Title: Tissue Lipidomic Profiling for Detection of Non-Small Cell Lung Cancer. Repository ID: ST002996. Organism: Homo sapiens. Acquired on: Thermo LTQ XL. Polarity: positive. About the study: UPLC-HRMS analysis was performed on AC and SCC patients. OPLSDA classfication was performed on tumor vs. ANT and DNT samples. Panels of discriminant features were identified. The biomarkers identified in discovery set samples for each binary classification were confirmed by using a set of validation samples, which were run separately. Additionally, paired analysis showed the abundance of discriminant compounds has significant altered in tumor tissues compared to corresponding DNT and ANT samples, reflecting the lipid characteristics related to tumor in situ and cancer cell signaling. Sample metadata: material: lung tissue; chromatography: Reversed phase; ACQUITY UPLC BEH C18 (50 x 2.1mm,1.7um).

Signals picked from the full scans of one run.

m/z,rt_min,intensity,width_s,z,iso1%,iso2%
778.535,5.31,9.6e6,10,1,47,-
586.438,5.31,8.5e6,8,1,43,-
797.532,5.31,3.4e6,10,1,58,-
366.139,5.31,2.0e6,12,-,-,-
756.612,5.31,2.0e6,8,-,-,-
794.509,5.31,1.9e6,8,-,-,-
536.504,5.31,1.1e6,16,-,-,-
130.159,5.31,7.3e5,30,-,-,-
466.535,5.34,5.0e6,12,1,34,-
767.538,5.34,2.1e6,8,-,-,-
388.394,5.34,7.9e5,63,-,-,-
688.527,5.34,7.0e5,14,-,-,-
544.457,5.37,7.9e6,10,1,26,-
696.496,5.37,3.8e6,10,1,49,-
842.587,5.37,2.8e6,14,1,50,-
878.618,5.37,2.4e6,12,1,47,-
389.305,5.37,2.0e6,8,-,-,-
102.128,5.37,1.7e6,34,-,-,-
1194.816,5.41,7.7e6,10,1,80,-
822.529,5.41,4.0e6,12,-,-,-
718.584,5.41,1.8e6,8,-,-,-
745.586,5.41,1.5e6,20,1,57,-
864.623,5.41,1.0e6,8,1,74,-
415.211,5.41,8.5e5,32,-,-,-
806.648,5.44,1.2e7,10,1,46,-
806.490,5.44,1.1e7,10,-,-,-
806.632,5.44,1.1e7,10,-,-,-
201.639,5.44,4.2e6,10,-,-,-
806.469,5.44,3.6e6,10,-,-,-
844.523,5.44,3.5e6,10,1,52,-
820.587,5.44,2.4e6,12,1,43,-
201.890,5.44,1.6e6,10,-,-,-
864.559,5.44,1.5e6,14,-,-,-
720.543,5.44,7.8e5,12,-,-,-
691.575,5.48,6.9e6,8,1,36,-
716.558,5.48,4.8e6,12,1,55,-
714.542,5.48,2.9e6,10,-,-,-
445.367,5.48,2.7e6,10,1,42,-
385.273,5.48,1.3e6,8,-,-,-
722.511,5.51,1.1e7,10,1,48,14
